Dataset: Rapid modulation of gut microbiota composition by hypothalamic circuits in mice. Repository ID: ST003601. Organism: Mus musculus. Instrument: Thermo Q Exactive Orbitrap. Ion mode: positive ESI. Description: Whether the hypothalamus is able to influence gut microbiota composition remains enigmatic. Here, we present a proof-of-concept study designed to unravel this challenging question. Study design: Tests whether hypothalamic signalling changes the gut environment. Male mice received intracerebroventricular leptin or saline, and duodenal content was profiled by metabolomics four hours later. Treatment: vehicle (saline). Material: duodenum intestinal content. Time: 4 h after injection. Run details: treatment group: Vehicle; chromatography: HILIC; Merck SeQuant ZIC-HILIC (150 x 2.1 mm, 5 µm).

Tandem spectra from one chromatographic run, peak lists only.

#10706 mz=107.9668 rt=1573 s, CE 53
   peak_mz  INTENSITY
=====================
    63.000        999
    72.081        288
    92.000        383

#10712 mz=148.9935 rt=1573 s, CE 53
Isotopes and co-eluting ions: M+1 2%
   peak_mz  INTENSITY
=====================
    58.366        515
    66.250        562
    68.831        617
    70.756        524
    71.830        542
    88.504        623
   102.389        722
   107.967        999
   128.536        619

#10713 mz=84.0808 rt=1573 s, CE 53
   peak_mz  INTENSITY
=====================
    56.050        399
    84.081        999

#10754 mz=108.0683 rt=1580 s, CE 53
   peak_mz  INTENSITY
=====================
    63.000        999
    72.081        503
    76.883        391

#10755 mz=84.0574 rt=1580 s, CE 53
   peak_mz  INTENSITY
=====================
    56.050        999
    65.809        658

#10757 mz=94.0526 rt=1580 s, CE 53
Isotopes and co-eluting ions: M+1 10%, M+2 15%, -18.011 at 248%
   peak_mz  INTENSITY
=====================
    51.562        199
    52.019        999
    73.840        266
    89.079        227

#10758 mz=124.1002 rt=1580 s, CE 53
   peak_mz  INTENSITY
=====================
    53.947        220
    59.068        314
    70.919        284
    77.091        999
    92.003        519
   115.902        276

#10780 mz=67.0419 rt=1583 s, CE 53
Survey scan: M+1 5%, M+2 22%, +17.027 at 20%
   peak_mz  INTENSITY
=====================
    55.255        999
    63.872        893

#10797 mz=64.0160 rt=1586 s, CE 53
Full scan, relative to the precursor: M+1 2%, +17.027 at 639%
   peak_mz  INTENSITY
=====================
    62.427        362
    64.019        999

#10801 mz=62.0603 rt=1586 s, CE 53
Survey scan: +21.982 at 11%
   peak_mz  INTENSITY
=====================
    52.188        107
    54.719        115
    62.060        999

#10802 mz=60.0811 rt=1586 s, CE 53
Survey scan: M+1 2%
   peak_mz  INTENSITY
=====================
    60.045         61
    60.056         13
    60.081        999

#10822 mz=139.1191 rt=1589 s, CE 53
   peak_mz  INTENSITY
=====================
    92.004        224
    92.110        999
   121.040        189

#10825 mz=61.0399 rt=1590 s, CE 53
   peak_mz  INTENSITY
=====================
    59.929        114
    61.029        165
    61.040        877
    61.085        999

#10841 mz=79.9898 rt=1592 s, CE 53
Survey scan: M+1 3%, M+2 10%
   peak_mz  INTENSITY
=====================
    53.869        656
    71.978        860
    72.445        999
    75.018        694
    76.142        827

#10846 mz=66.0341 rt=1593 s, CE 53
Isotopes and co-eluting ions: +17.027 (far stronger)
   peak_mz  INTENSITY
=====================
    64.019         32
    66.034        999

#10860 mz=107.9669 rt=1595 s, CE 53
   peak_mz  INTENSITY
=====================
    63.000        999
    72.081        355

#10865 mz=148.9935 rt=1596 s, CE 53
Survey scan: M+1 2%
   peak_mz  INTENSITY
=====================
    55.305        452
    57.207        453
    58.282        589
    92.001        532
    98.283        579
   107.967        999

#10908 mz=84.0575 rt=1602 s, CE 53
   peak_mz  INTENSITY
=====================
    56.050        999
    66.973        324

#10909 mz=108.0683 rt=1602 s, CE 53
   peak_mz  INTENSITY
=====================
    55.993        396
    63.000        999

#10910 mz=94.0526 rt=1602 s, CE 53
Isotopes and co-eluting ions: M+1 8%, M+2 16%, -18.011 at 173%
   peak_mz  INTENSITY
=====================
    52.019        999
    56.552        619
    71.143        869
    71.793        685
    82.578        840
    89.700        686

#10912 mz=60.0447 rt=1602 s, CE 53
   peak_mz  INTENSITY
=====================
    60.045         64
    60.056         12
    60.081        999

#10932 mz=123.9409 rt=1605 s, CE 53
   peak_mz  INTENSITY
=====================
    77.092        999
    79.055        307
   121.001        322

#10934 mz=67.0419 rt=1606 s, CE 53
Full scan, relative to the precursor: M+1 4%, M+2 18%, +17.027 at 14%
   peak_mz  INTENSITY
=====================
    53.453        906
    57.969        999

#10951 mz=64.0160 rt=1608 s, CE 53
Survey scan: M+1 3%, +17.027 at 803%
   peak_mz  INTENSITY
=====================
    51.749        447
    56.109        644
    61.282        443
    64.018        999

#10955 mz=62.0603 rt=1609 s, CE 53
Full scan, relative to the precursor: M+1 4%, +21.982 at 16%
   peak_mz  INTENSITY
=====================
    52.612        139
    55.650        116
    62.060        999

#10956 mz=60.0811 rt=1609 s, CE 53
   peak_mz  INTENSITY
=====================
    60.045         73
    60.081        999

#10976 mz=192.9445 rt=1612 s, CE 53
   peak_mz  INTENSITY
=====================
    50.373        463
    51.516        519
    72.180        816
    76.801        560
   115.168        593
   141.375        661
   152.066        999

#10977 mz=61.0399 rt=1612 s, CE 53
   peak_mz  INTENSITY
=====================
    61.029        158
    61.040        918
    61.084        999

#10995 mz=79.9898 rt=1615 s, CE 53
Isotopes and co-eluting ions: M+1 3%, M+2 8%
   peak_mz  INTENSITY
=====================
    60.258        999
    63.702        971
    69.048        832

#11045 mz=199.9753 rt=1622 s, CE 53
   peak_mz  INTENSITY
=====================
    52.136        707
    53.336        663
    60.019        717
    60.364        689
    68.553        758
    74.469        779
    89.491        891
   124.148        942
   130.282        999
   178.636        863

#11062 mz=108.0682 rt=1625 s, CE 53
   peak_mz  INTENSITY
=====================
    63.000        999
    67.038        177
    72.081        388

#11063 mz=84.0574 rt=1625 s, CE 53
   peak_mz  INTENSITY
=====================
    56.050        999
    56.686        295
    56.855        358
    57.595        369
    76.317        421

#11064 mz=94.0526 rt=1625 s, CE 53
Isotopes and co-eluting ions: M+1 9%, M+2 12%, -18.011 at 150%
   peak_mz  INTENSITY
=====================
    52.019        999
    53.026        733
    66.141        759
    78.712        741

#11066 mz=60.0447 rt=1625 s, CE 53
   peak_mz  INTENSITY
=====================
    60.045         72
    60.056         19
    60.081        999

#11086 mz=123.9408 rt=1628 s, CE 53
   peak_mz  INTENSITY
=====================
    59.068        479
    77.092        999
    83.061        304
    92.004        300

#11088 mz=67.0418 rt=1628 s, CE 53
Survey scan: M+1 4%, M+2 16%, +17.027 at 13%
   peak_mz  INTENSITY
=====================
    54.524        999

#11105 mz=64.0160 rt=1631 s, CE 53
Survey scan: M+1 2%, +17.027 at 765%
   peak_mz  INTENSITY
=====================
    50.363        317
    64.018        999

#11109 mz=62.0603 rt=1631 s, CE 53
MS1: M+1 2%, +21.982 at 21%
   peak_mz  INTENSITY
=====================
    54.618        124
    58.105        123
    62.061        999

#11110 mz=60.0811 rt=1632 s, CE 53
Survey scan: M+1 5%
   peak_mz  INTENSITY
=====================
    60.045         89
    60.056         15
    60.081        999

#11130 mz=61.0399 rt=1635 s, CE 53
   peak_mz  INTENSITY
=====================
    57.465        112
    61.040        999

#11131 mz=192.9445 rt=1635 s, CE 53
   peak_mz  INTENSITY
=====================
    50.902        243
    92.004        999
   151.062        323
   152.064        409

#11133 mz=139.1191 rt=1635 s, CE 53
   peak_mz  INTENSITY
=====================
    54.959        244
    92.110        999
    93.045        358
   121.040        508

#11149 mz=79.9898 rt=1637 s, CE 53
   peak_mz  INTENSITY
=====================
    52.029        999
    53.686        923
    66.164        902

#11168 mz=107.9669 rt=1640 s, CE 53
   peak_mz  INTENSITY
=====================
    63.000        999
    72.081        438
    80.026        332
    82.081        264

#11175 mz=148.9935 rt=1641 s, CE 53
   peak_mz  INTENSITY
=====================
    56.207        505
    56.598        545
    59.681        630
    92.850        539
   107.967        999
   129.445        654
   140.779        603

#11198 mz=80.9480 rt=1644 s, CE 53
   peak_mz  INTENSITY
=====================
    53.998        429
    54.034        999

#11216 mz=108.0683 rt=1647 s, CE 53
   peak_mz  INTENSITY
=====================
    63.000        999
    68.042        288
    72.081        266

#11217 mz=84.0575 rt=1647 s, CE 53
   peak_mz  INTENSITY
=====================
    55.658        325
    56.050        999
    56.201        423
    63.441        447
    64.764        351

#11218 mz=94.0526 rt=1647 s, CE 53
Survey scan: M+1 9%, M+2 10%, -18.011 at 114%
   peak_mz  INTENSITY
=====================
    52.019        999
    53.027        440
    94.053        478

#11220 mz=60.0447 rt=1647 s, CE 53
   peak_mz  INTENSITY
=====================
    60.045         84
    60.056         12
    60.081        999

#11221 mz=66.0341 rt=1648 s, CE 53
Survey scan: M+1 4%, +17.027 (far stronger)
   peak_mz  INTENSITY
=====================
    51.533         26
    56.055         28
    56.384         26
    66.034        999
